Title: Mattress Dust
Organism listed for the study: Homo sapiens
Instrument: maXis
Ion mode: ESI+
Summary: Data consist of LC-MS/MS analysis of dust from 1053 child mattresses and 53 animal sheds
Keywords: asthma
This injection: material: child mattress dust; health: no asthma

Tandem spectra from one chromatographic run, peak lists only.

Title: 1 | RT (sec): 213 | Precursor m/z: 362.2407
MZ	norm. int.
362.240	999

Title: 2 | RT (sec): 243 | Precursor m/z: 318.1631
MZ	norm. int.
315.657	999

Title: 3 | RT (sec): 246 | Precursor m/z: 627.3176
MZ	norm. int.
569.319	99
627.320	999

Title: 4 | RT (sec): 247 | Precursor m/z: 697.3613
MZ	norm. int.
697.362	999

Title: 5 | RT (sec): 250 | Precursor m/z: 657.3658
MZ	norm. int.
133.089	18
657.365	999

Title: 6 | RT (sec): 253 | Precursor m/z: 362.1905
MZ	norm. int.
160.992	123
189.038	137
209.050	208
227.056	142
245.072	168
359.684	224
362.188	999

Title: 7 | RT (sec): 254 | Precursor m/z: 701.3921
MZ	norm. int.
700.382	17
701.391	999

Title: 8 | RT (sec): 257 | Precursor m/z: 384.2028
MZ	norm. int.
381.198	79
381.696	143
382.199	78
384.203	999

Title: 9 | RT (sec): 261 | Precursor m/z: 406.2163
MZ	norm. int.
177.107	46
189.037	51
403.696	64
404.203	102
406.215	999

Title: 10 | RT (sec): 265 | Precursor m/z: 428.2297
MZ	norm. int.
133.085	57
144.076	57
177.112	74
218.098	49
233.072	50
425.713	86
426.211	56
428.229	999

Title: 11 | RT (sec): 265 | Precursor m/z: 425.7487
MZ	norm. int.
133.084	999
144.077	517
166.088	502
177.111	744
218.101	439
233.072	783
251.071	619
277.092	580
347.135	537
349.176	411
381.198	580
424.230	596

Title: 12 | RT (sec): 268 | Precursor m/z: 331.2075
MZ	norm. int.
329.191	134
331.208	999

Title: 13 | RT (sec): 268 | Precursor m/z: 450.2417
MZ	norm. int.
133.084	125
137.061	58
174.076	45
177.112	110
189.041	37
196.084	35
233.067	59
234.067	50
303.115	38
447.238	91
447.733	57
448.235	68
450.242	999

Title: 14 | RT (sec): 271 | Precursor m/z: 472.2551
MZ	norm. int.
133.086	56
144.076	58
166.090	32
177.109	39
196.083	29
447.234	38
469.245	113
469.746	62
470.744	44
472.255	999

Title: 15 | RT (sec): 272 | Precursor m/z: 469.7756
MZ	norm. int.
133.084	587
144.075	966
152.058	772
177.110	729
221.141	511
233.071	999
262.118	682
284.123	578
321.116	644
447.231	994

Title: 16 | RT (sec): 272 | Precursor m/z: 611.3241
MZ	norm. int.
133.087	49
349.179	69
437.231	55
591.290	53
608.314	119
608.816	125
609.320	80
609.806	64
611.323	999

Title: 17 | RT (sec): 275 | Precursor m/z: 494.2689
MZ	norm. int.
133.086	85
177.113	43
240.107	59
491.260	78
491.764	102
494.267	999

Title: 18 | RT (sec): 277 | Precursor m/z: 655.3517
MZ	norm. int.
173.082	48
261.130	41
437.236	59
652.337	167
652.847	145
653.347	157
655.351	999

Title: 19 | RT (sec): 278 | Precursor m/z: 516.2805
MZ	norm. int.
133.084	73
144.076	68
188.104	45
221.136	41
331.167	53
513.276	53
513.771	82
516.281	999

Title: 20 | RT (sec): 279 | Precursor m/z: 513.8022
MZ	norm. int.
133.085	999
144.077	542
166.087	387
177.112	500
188.104	493
262.129	368

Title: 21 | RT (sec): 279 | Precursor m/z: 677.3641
MZ	norm. int.
173.074	56
261.128	54
481.257	55
674.356	256
674.859	158
675.348	64
677.363	999

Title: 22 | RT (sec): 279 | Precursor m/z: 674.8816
MZ	norm. int.
133.086	768
305.154	999
437.234	797
438.230	704
463.244	745

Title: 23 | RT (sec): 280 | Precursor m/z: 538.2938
MZ	norm. int.
133.086	76
166.088	54
177.112	37
535.281	28
535.785	64
536.276	27
538.293	999

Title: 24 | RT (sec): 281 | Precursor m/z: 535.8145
MZ	norm. int.
131.066	287
133.086	758
144.077	366
166.087	458
177.112	999
188.103	341
233.074	316

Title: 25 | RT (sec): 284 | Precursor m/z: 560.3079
MZ	norm. int.
133.086	67
144.077	59
177.111	69
557.297	33
557.800	36
560.308	999

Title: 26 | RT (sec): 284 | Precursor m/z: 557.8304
MZ	norm. int.
133.086	905
144.078	981
166.088	999
177.108	773
188.096	500

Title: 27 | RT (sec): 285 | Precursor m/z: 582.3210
MZ	norm. int.
133.089	35
144.076	79
177.109	31
579.314	51
580.303	32
582.319	999

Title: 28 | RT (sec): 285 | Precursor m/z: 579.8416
MZ	norm. int.
133.085	930
144.079	479
166.089	516
177.111	999
221.138	275

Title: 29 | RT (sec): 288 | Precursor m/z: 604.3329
MZ	norm. int.
133.086	44
177.107	27
601.331	41
601.817	51
604.334	999

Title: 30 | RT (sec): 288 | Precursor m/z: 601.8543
MZ	norm. int.
131.070	369
133.087	633
144.077	999
166.090	713
177.110	488
188.106	430
221.137	405
551.306	360

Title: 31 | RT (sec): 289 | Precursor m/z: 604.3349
MZ	norm. int.
133.087	83
602.330	71
604.333	999

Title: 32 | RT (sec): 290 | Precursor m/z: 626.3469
MZ	norm. int.
133.086	59
144.075	34
166.086	40
177.113	43
626.347	999

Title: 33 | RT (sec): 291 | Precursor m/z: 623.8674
MZ	norm. int.
133.086	999
144.076	740
166.087	683
177.111	787

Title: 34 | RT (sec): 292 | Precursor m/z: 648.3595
MZ	norm. int.
133.086	78
144.074	40
166.089	78
177.109	66
646.852	37
648.357	999

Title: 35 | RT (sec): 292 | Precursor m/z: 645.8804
MZ	norm. int.
124.081	276
131.069	347
133.087	999
134.090	317
144.077	504
166.092	470
177.110	985
221.135	308
277.092	269

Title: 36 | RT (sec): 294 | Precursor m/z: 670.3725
MZ	norm. int.
133.085	75
144.078	92
166.091	78
667.352	51
670.373	999

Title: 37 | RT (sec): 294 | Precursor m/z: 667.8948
MZ	norm. int.
133.085	948
144.077	973
177.112	999
188.102	569

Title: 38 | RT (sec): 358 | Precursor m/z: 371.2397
MZ	norm. int.
329.194	181
330.195	45
371.238	999

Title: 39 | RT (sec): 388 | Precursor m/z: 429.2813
MZ	norm. int.
387.240	155
429.280	999

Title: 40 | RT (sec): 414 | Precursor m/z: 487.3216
MZ	norm. int.
445.274	80
446.276	38
487.322	999
